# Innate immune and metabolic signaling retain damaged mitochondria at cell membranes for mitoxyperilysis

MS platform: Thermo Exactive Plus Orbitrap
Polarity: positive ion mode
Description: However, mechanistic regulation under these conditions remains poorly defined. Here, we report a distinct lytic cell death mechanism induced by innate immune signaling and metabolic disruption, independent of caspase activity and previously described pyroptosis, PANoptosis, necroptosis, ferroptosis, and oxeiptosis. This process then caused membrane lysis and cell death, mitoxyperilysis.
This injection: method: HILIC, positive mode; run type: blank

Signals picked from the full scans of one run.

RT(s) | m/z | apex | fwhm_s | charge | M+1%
606 | 256.850 | 1.2e5 | 27 | 3 | 58
606 | 794.647 | 7.7e4 | 12 | - | -
611 | 154.086 | 2.0e5 | 134 | - | -
613 | 185.165 | 1.1e6 | 63 | 1 | 12
613 | 243.182 | 8.2e5 | 46 | 2 | 27
613 | 153.091 | 9.4e4 | 20 | - | -
613 | 281.785 | 8.9e4 | 27 | - | -
613 | 352.230 | 8.6e4 | 20 | - | -
613 | 230.247 | 8.4e4 | 12 | - | -
613 | 281.985 | 8.0e4 | 15 | - | -
615 | 181.163 | 4.8e5 | 410 | - | -
615 | 351.979 | 1.4e5 | 20 | 2 | 49
618 | 216.195 | 1.7e5 | 44 | - | -
618 | 163.078 | 1.6e5 | 102 | - | -
618 | 117.113 | 1.1e5 | 115 | - | -
620 | 153.138 | 2.6e5 | 81 | - | -
620 | 241.158 | 1.6e5 | 424 | - | -
620 | 217.154 | 9.2e4 | 73 | - | -
620 | 89.107 | 8.8e4 | 112 | - | -
623 | 163.188 | 1.4e5 | 15 | - | -
625 | 90.063 | 4.7e5 | 27 | - | -
625 | 374.577 | 3.2e5 | 15 | 3 | 68
625 | 157.013 | 2.9e5 | 417 | - | -
625 | 585.373 | 2.7e5 | 22 | 1 | 27
625 | 281.185 | 2.5e5 | 15 | 2 | 33
625 | 167.154 | 2.4e5 | 76 | - | -
625 | 281.436 | 2.0e5 | 17 | - | -
628 | 108.074 | 8.9e5 | 424 | - | -
628 | 293.190 | 7.0e5 | 20 | 2 | 36
628 | 165.137 | 5.7e5 | 412 | - | -
628 | 561.362 | 1.8e5 | 17 | 2 | 99
630 | 327.380 | 1.1e5 | 17 | - | -
630 | 153.091 | 9.7e4 | 20 | - | -
630 | 133.079 | 9.3e4 | 383 | - | -
633 | 178.122 | 2.5e5 | 81 | - | -
635 | 420.318 | 4.1e5 | 412 | - | -
635 | 372.285 | 8.8e4 | 12 | - | -
637 | 280.185 | 9.0e5 | 15 | 3 | 48
637 | 203.091 | 1.4e5 | 15 | - | -
637 | 328.199 | 1.2e5 | 10 | - | -
